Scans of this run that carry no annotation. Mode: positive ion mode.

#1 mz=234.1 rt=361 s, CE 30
55.5[49%];
61.0[57%];
61.0[54%];
65.9[47%];
67.0[51%];
68.5[48%];
68.6[65%];
68.7[59%];
68.7[52%];
71.6[51%];
73.5[60%];
78.9[45%];
81.2[55%];
92.5[61%];
97.9[56%];
107.9[49%];
108.4[61%];
110.5[59%];
110.8[56%];
128.1[52%];
144.6[55%];
145.8[53%];
176.8[56%];
189.8[59%];
192.2[51%];
217.2[60%];
224.7[100%]

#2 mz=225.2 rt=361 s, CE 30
62.6[25%];
65.1[22%];
73.7[24%];
73.8[22%];
76.8[21%];
76.9[27%];
85.0[23%];
96.8[25%];
102.8[23%];
104.0[19%];
117.3[20%];
126.7[19%];
155.4[19%];
157.5[24%];
160.2[20%];
174.5[19%];
221.5[100%];
221.5[46%]

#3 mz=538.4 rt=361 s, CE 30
55.2[23%];
57.1[23%];
58.0[25%];
59.0[20%];
63.3[27%];
68.6[24%];
71.0[23%];
73.8[32%];
77.9[22%];
82.0[22%];
92.3[22%];
92.9[21%];
123.9[25%];
221.0[100%];
221.0[77%];
262.3[26%];
287.8[27%];
288.5[27%];
301.5[38%];
410.4[28%]

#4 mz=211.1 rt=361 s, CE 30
56.3[74%];
56.4[100%];
61.0[88%];
62.5[75%];
63.4[80%];
75.4[91%];
95.2[79%];
95.6[92%];
143.6[85%];
153.1[78%];
174.6[79%]

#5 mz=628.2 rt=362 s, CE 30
50.7[34%];
52.8[28%];
61.5[29%];
62.9[35%];
65.4[34%];
65.4[39%];
65.4[36%];
65.5[39%];
68.2[33%];
71.1[33%];
74.1[32%];
87.6[33%];
88.6[34%];
88.9[30%];
102.1[36%];
111.6[34%];
118.6[34%];
132.7[30%];
135.8[33%];
182.1[35%];
217.0[33%];
224.4[100%];
275.4[35%];
512.1[38%]

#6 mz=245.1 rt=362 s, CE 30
51.0[18%];
61.0[16%];
71.0[19%];
71.0[18%];
71.0[25%];
74.1[21%];
74.5[20%];
77.4[21%];
77.5[24%];
88.6[19%];
100.4[21%];
222.1[100%]

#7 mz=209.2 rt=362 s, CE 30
55.8[74%];
57.2[65%];
65.4[72%];
68.1[81%];
71.0[100%];
71.0[82%];
77.3[87%];
81.7[76%];
85.6[74%];
114.8[69%];
126.3[86%];
130.9[73%];
167.2[92%];
175.1[72%]

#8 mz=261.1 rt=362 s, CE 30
50.9[44%];
51.7[42%];
62.9[49%];
62.9[44%];
63.3[48%];
65.3[48%];
68.0[50%];
68.0[52%];
71.0[49%];
77.1[49%];
82.6[51%];
83.5[53%];
186.7[52%];
220.9[51%];
224.6[100%];
224.6[93%];
230.1[52%]

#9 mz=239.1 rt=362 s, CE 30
51.6[45%];
51.8[52%];
65.3[42%];
70.5[48%];
76.9[47%];
78.1[52%];
84.5[48%];
92.7[45%];
96.9[46%];
102.1[57%];
115.3[55%];
137.7[52%];
148.2[60%];
225.6[58%];
225.6[100%]

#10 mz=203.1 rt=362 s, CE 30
51.2[67%];
53.1[65%];
57.5[63%];
58.8[80%];
60.4[75%];
60.4[85%];
65.4[70%];
77.1[76%];
80.5[80%];
81.5[78%];
84.2[89%];
107.3[76%];
122.4[100%];
151.2[78%];
156.6[87%]

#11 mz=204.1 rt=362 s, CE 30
51.0[57%];
58.6[60%];
62.0[73%];
63.0[67%];
63.2[66%];
66.8[63%];
68.4[100%];
71.2[60%];
81.9[58%];
90.9[62%];
118.3[72%];
123.6[72%];
160.5[67%];
197.2[68%]

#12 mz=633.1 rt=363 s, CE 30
51.5[31%];
56.3[35%];
59.9[34%];
62.8[38%];
65.0[30%];
66.6[31%];
67.6[34%];
68.7[41%];
80.0[34%];
106.0[33%];
113.0[33%];
141.4[35%];
142.7[35%];
166.6[35%];
167.2[40%];
169.0[35%];
218.8[38%];
225.2[100%];
269.5[40%];
301.5[41%];
458.0[37%];
542.6[39%];
558.7[37%]

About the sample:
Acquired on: Thermo Q Exactive HF-X Orbitrap
Study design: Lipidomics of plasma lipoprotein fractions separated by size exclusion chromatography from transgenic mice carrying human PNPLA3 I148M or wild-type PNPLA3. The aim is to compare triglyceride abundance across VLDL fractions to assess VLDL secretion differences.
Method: reversed phase C30, polarity switching
Run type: pooled QC
Sample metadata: material: Blood (plasma); sec fraction: QC Pool; sample source: Plasma VLDL Fraction
Title: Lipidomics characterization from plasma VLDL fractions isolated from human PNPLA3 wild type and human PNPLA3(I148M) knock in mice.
